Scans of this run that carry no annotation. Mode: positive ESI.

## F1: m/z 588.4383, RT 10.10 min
peak_mz I
57.0706 50
189.0910 46
203.1068 542
204.1103 56
205.1225 248
469.4044 999
470.4078 206

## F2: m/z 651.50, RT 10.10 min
peak_mz I
142.0977 40
164.0833 93
165.0912 251
203.1068 155
204.1139 48
205.1223 50
217.1224 52
222.1238 47
224.1394 999
428.3649 122

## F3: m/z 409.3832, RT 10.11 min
peak_mz I
67.0551 99
69.0705 263
81.0705 377
83.0862 132
93.0702 88
95.0861 985
97.1017 104
107.0860 229
109.1016 999
111.1172 250
119.0863 121
121.1015 329
123.1171 397
133.1015 166
135.1170 310
137.1327 278
147.1170 190
149.1328 318
161.1329 190
163.1483 175
175.1482 147
177.1638 165
189.1642 156
191.1796 178
203.1798 317
205.1950 160
217.1951 168
409.3828 86

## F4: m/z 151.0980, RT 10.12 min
peak_mz I
67.0297 115
68.0331 66
68.0501 102
69.0454 92
82.0656 48
83.0609 81
84.0561 66
93.0452 34
95.0608 36
97.0764 45
109.0765 149
110.0717 480
110.0835 66
111.0795 818
122.0718 36
123.0919 37
124.0872 166
134.0713 108
151.0978 999

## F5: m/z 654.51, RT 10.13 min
peak_mz I
142.0975 50
165.0910 165
166.0944 51
224.1393 999
225.1425 482
226.1443 55

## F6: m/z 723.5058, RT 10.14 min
peak_mz I
64.0384 166
112.0873 68
164.0831 233
165.0909 383
176.0832 58
177.0909 51
189.0910 66
203.1065 422
204.1143 136
205.1218 155
217.1221 165
222.1238 42
224.1392 599
428.3644 999
429.3687 122
666.4820 82

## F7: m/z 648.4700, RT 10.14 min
peak_mz I
140.0819 107
165.0911 97
175.0754 42
203.1066 111
222.1237 999
223.1271 47
521.4099 46

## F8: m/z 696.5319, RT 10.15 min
peak_mz I
63.9396 78
83.0497 57
140.0818 42
164.0831 63
165.0910 216
222.1237 533
240.1706 623
268.1656 999
269.1685 57
428.3657 68
470.3817 42

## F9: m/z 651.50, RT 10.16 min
peak_mz I
140.0818 100
164.0832 58
165.0910 204
203.1067 89
222.1237 999
223.1270 169
224.1394 340
428.3650 61

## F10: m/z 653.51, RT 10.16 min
peak_mz I
165.0911 155
222.1237 76
223.1269 64
224.1394 999
225.1427 164

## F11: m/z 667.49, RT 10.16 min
peak_mz I
140.0819 101
165.0911 88
203.1068 72
222.1237 999
223.1271 143
224.1395 207

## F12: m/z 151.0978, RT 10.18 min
peak_mz I
67.0297 71
68.0332 38
68.0501 91
69.0453 97
82.0657 42
83.0609 71
84.0562 65
95.0609 38
97.0764 38
109.0765 142
110.0716 489
110.0835 65
111.0794 831
124.0871 180
134.0713 103
135.0919 38
151.0977 999

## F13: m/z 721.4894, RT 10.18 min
peak_mz I
58.0658 63
140.0817 41
164.0831 246
165.0911 404
176.0837 79
177.0911 51
189.0907 72
203.1067 448
204.1143 135
205.1224 141
217.1225 132
222.1238 616
246.1600 75
247.1637 66
292.1648 57
428.3649 999
429.3688 115

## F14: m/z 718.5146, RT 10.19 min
peak_mz I
164.0833 56
165.0910 183
203.1065 86
246.1600 999
247.1632 74
290.1497 287
428.3647 51

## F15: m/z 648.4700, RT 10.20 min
peak_mz I
140.0820 114
164.0832 55
165.0913 150
203.1070 149
222.1239 999
223.1273 43
428.3648 77
521.4114 43
566.4317 41

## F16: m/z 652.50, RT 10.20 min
peak_mz I
140.0820 105
165.0913 123
166.0947 50
222.1240 999
223.1272 476

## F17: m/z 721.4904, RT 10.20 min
peak_mz I
57.0707 65
140.0821 56
164.0834 383
165.0913 513
166.0955 67
176.0837 85
189.0912 72
203.1069 561
204.1126 201
205.1228 229
217.1223 177
222.1239 776
223.1276 89
428.3654 999
429.3684 475

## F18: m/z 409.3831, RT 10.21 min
peak_mz I
67.0549 79
69.0705 169
81.0704 519
83.0859 92
93.0704 103
95.0859 999
97.1016 73
105.0703 83
107.0858 231
109.1014 590
111.1171 97
119.0857 93
121.1013 272
123.1169 360
133.1012 107
135.1169 229
137.1325 624
147.1167 127
149.1325 256
161.1322 127
163.1479 200
175.1477 89
177.1635 83
189.1639 76
191.1796 115
203.1791 128
231.2098 73
271.2413 76

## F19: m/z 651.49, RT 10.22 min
peak_mz I
140.0819 92
165.0912 131
222.1238 999
223.1271 167

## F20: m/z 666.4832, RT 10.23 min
peak_mz I
140.0817 82
165.0910 103
203.1066 50
222.1235 999
223.1268 74
521.4106 104
566.4305 95

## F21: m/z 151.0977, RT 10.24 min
peak_mz I
67.0297 97
68.0331 45
68.0501 87
69.0453 88
82.0656 48
83.0609 90
84.0562 70
93.0451 35
95.0607 40
109.0765 148
110.0716 505
111.0794 849
124.0871 171
134.0713 121
135.0918 41
151.0977 999

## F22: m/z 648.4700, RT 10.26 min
peak_mz I
63.8860 73
83.0495 42
140.0817 88
164.0830 84
165.0911 194
203.1067 143
205.1219 41
217.1212 45
222.1237 999
223.1272 45
428.3652 94
495.3593 106
521.4093 67
566.4321 64

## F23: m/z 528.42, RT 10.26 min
peak_mz I
63.9416 126
97.0652 188
165.0910 102
167.0702 74
175.0759 45
202.0990 155
203.1066 520
204.1135 64
217.1231 45
231.1016 272
262.1200 377
263.1276 999
264.1307 88
428.3633 67

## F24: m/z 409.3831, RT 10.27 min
peak_mz I
67.0548 94
69.0704 209
81.0704 454
83.0860 125
93.0703 102
95.0859 999
97.1017 88
107.0858 275
109.1015 602
119.0857 103
121.1013 351
123.1170 372
133.1014 158
135.1168 292
137.1325 572
147.1168 143
149.1325 343
161.1324 121
163.1478 176
175.1479 102
177.1638 113
189.1632 88
191.1797 211
203.1796 104
217.1954 103
231.2105 151
271.2413 102
409.3850 92

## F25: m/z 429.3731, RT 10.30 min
peak_mz I
57.0706 155
69.0706 51
71.0862 131
81.0705 67
85.1017 65
95.0860 71
109.1012 46
149.0963 90
163.1117 148
164.0836 113
165.0911 999
166.0941 49
175.1119 41
177.0911 134
191.1067 116
205.1225 122
219.1387 43
311.2950 108

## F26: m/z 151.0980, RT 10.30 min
peak_mz I
67.0298 99
68.0331 42
68.0502 83
69.0454 100
82.0658 37
83.0610 78
84.0562 62
95.0606 37
97.0765 39
107.0609 32
109.0765 127
110.0717 453
111.0795 784
122.0719 32
124.0872 143
134.0714 110
151.0978 999

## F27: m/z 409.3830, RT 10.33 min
peak_mz I
57.0705 95
69.0705 208
81.0705 387
83.0860 122
93.0703 125
95.0859 999
107.0859 255
109.1014 868
111.1171 102
119.0858 136
121.1012 310
123.1171 315
133.1013 147
135.1169 279
137.1325 427
147.1170 142
149.1323 326
161.1334 155
163.1482 213
175.1483 105
191.1793 255
203.1787 186
217.1951 102
231.2108 106
284.1390 96
308.8078 165
314.8177 112
318.7919 98

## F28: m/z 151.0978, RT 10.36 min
peak_mz I
67.0297 95
68.0330 49
68.0501 98
69.0453 98
82.0656 46
83.0609 77
84.0561 72
97.0764 41
109.0765 147
110.0716 459
111.0794 839
122.0713 36
124.0871 169
134.0713 101
151.0976 999

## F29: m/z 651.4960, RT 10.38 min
peak_mz I
95.0863 37
140.0822 77
165.0912 221
187.0367 109
188.0446 218
189.0523 66
206.1293 82
222.1238 840
223.1279 120
224.1388 70
451.3189 95
651.4963 999

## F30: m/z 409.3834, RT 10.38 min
peak_mz I
63.9451 163
69.0705 280
81.0704 453
83.0860 142
93.0704 126
95.0859 964
97.1013 118
107.0859 304
109.1015 999
111.1173 134
119.0855 126
121.1015 337
123.1170 454
133.1015 130
135.1169 366
137.1326 307
147.1168 174
149.1325 428
161.1324 214
163.1481 208
175.1479 106
189.1644 118
191.1795 273
203.1794 222
205.1951 190
217.1952 154
231.2111 100
409.3839 113

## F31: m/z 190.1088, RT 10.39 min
peak_mz I
56.0501 79
66.0344 181
67.0297 200
68.0500 85
80.0499 324
81.0452 102
95.0607 92
95.0861 77
107.0606 615
108.0559 254
108.0634 41
109.0763 112
110.0717 169
111.0797 148
122.0715 215
123.0668 45
124.0869 46
134.0713 81
136.0869 73
147.0664 116
148.0869 941
149.0819 999
150.0903 384
150.1025 71
163.0977 222
167.0066 81
173.0817 209
190.1078 736

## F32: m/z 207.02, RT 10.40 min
peak_mz I
95.0607 43
115.9643 999
133.9747 208
137.0822 198
165.1132 53

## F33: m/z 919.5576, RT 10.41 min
peak_mz I
63.9806 187
311.2936 134
420.2299 173
448.2703 114
452.2208 122
460.2244 125
475.2109 319
476.2168 138
477.2730 420
485.2320 116
491.2443 999
492.2498 286
503.2447 562
504.2510 278
505.2616 206
506.2679 245
507.2771 152
515.2432 186
518.2292 459
519.2798 620
521.2100 141
531.2391 276
535.2632 428
545.2556 116
549.2484 229
563.2658 730
564.2690 138
651.2814 196

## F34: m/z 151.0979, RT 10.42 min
peak_mz I
67.0297 81
68.0501 96
69.0453 95
82.0656 49
83.0608 71
84.0561 64
95.0607 42
97.0765 40
109.0764 145
110.0716 460
110.0833 62
111.0794 856
124.0870 146
134.0712 109
151.0977 999

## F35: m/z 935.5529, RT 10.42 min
peak_mz I
420.2305 163
421.2360 59
433.2376 59
447.2129 94
448.2674 156
452.2193 111
461.2343 243
465.2285 317
466.2350 75
476.2622 96
477.2615 88
491.2014 111
492.2074 128
493.2092 145
503.2444 999
504.2496 407
507.2761 140
519.2385 86
521.2547 104
534.2283 287
535.2775 259
537.2557 92
551.2569 203
565.2455 99
579.2599 473
580.2648 113
607.2524 60
667.2719 59

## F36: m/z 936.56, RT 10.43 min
peak_mz I
420.2313 177
421.2354 114
433.2368 92
447.2142 134
448.2609 130
452.2198 136
461.2341 213
462.2372 124
465.2278 362
466.2330 122
477.2713 141
492.2061 161
493.2121 239
503.2439 999
504.2491 683
505.2567 144
507.2796 130
519.2355 93
521.2514 95
534.2280 282
535.2639 316
536.2671 94
537.2542 125
551.2582 164
552.2643 99
565.2462 124
579.2600 469
580.2629 265

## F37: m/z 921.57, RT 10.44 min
peak_mz I
64.0774 204
89.0601 173
311.2949 214
434.2422 168
461.2280 196
475.2092 203
476.2115 323
477.2740 368
478.2739 449
491.2431 662
492.2467 999
493.2523 277
503.2444 296
504.2489 376
505.2580 298
506.2655 244
507.2732 246
518.2285 248
519.2277 221
519.2763 225
520.2836 579
521.2876 181
532.2399 194
535.2741 344
536.2653 411
563.2655 427
564.2682 707
565.2716 203

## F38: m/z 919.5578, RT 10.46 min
peak_mz I
420.2300 198
448.2704 128
452.2195 127
460.2238 152
475.2107 328
477.2727 485
491.2444 999
492.2484 262
503.2448 549
504.2519 261
505.2610 274
506.2686 175
507.2786 123
515.2449 165
518.2299 445
519.2800 615
520.2844 128
521.2131 130
531.2396 248
534.2665 105
535.2642 431
545.2554 102
549.2483 210
559.2336 102
563.2654 770
564.2695 126
591.2640 103
651.2808 157

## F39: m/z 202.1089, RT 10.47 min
peak_mz I
79.0296 55
93.0453 57
120.0558 151
121.0639 42
161.0822 999
162.0889 45
179.0927 56
202.1087 157

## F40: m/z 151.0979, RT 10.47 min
peak_mz I
67.0297 94
68.0331 40
68.0501 102
69.0454 101
82.0657 55
83.0609 80
84.0561 56
95.0608 38
97.0765 37
109.0765 144
110.0716 488
110.0833 64
111.0794 898
122.0715 44
124.0871 157
134.0713 126
135.0917 43
151.0977 999

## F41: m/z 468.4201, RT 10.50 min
peak_mz I
55.0548 85
58.0295 100
60.0449 93
67.0548 185
69.0705 812
70.0657 121
81.0704 999
83.0860 133
84.0812 652
93.0703 254
95.0859 516
96.0811 129
105.0703 131
107.0858 297
108.0810 92
109.1014 344
110.0969 99
121.1011 215
123.1169 180
126.0913 113
133.1013 91
135.1166 165
137.1327 110
147.1170 123
149.1322 111
150.1279 90
152.1434 246
468.4225 286

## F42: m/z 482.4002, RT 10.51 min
peak_mz I
57.0706 67
64.0244 237
67.0548 110
69.0706 605
79.0548 112
81.0705 999
93.0704 282
94.0658 128
95.0861 449
96.0811 92
105.0705 116
107.0859 314
108.0814 138
109.1016 244
110.0603 89
119.0858 75
121.1015 207
123.1171 101
124.0759 156
133.1012 124
135.1166 114
137.1326 80
138.0915 159
147.1170 93
148.1124 67
149.1327 113
439.8440 108
482.3989 205

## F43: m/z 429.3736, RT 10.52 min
peak_mz I
57.0707 153
69.0704 41
71.0862 111
81.0704 51
85.1016 73
95.0858 67
149.0965 101
163.1119 115
164.0833 164
165.0912 999
166.0950 45
175.1123 45
177.0914 120
191.1066 84
204.1749 69
205.1226 137
311.2942 70

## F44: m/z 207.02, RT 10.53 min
peak_mz I
95.0607 42
115.9644 999
133.9749 177
137.0823 134
179.0926 49

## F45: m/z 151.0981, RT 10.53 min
peak_mz I
67.0298 86
68.0332 35
68.0501 102
69.0454 95
82.0657 41
83.0609 86
84.0562 64
95.0608 41
97.0765 36
109.0766 139
110.0717 500
111.0795 827
122.0717 37
124.0871 164
134.0714 98
135.0919 37
151.0978 999

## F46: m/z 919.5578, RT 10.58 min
peak_mz I
63.9400 339
420.2302 228
452.2202 201
460.2247 185
475.2097 438
477.2621 331
485.2350 283
491.2451 554
492.2500 213
503.2458 771
504.2516 380
515.2446 299
518.2305 999
519.2244 442
521.2136 209
531.2392 983
532.2401 217
535.2632 398
537.2502 232
549.2488 191
553.2433 242
554.2512 369
559.2318 531
563.2686 541
564.2711 193
581.2391 317
591.2607 496
651.2803 251

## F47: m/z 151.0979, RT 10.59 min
peak_mz I
67.0297 102
68.0331 43
68.0501 103
69.0453 110
82.0657 41
83.0609 91
84.0562 67
95.0608 36
97.0765 42
107.0609 33
109.0766 145
110.0716 457
111.0794 789
122.0715 41
123.0917 37
124.0871 162
134.0714 115
151.0977 999

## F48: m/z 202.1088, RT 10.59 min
peak_mz I
79.0296 57
93.0452 69
120.0558 200
121.0638 48
134.0715 54
161.0822 999
162.0891 57
175.0976 41
179.0927 49
202.1086 189

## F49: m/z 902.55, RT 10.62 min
peak_mz I
459.2161 174
460.2255 318
473.2339 241
475.2068 78
477.2247 64
485.2327 107
492.2543 233
501.2278 144
503.2447 341
505.2216 116
513.2300 95
515.2452 182
519.2392 402
520.2476 87
531.2389 325
533.2571 112
547.2303 456
559.2322 94
563.2277 131
565.2449 107
575.2250 215
591.2612 112
607.2545 154
635.2861 70
809.5359 131
825.5310 999
853.5264 94
885.5505 100

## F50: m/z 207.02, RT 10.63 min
peak_mz I
95.0608 40
115.9643 999
116.9729 44
133.9747 223
137.0821 155

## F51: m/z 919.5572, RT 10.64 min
peak_mz I
63.9446 58
459.2166 75
460.2224 62
476.2596 185
477.2675 89
485.2336 241
486.2064 40
503.2444 370
504.2502 179
513.2286 164
515.2444 280
516.2486 62
518.2308 42
531.2391 999
532.2425 229
541.2233 102
559.2340 541
560.2367 102
591.2601 420
592.2640 89
599.2635 80
627.2594 75
659.2872 97

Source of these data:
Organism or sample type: Euphorbiaceae
MS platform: Q-Exactive Plus
Preparation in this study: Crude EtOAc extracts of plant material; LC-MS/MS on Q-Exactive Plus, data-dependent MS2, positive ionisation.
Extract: ethyl acetate
Material: plant crude extract
Method: Q-Exactive Plus, ddMS2, positive mode
Setting: New Caledonia
Study: New Caledonian Euphorbiaceae part2
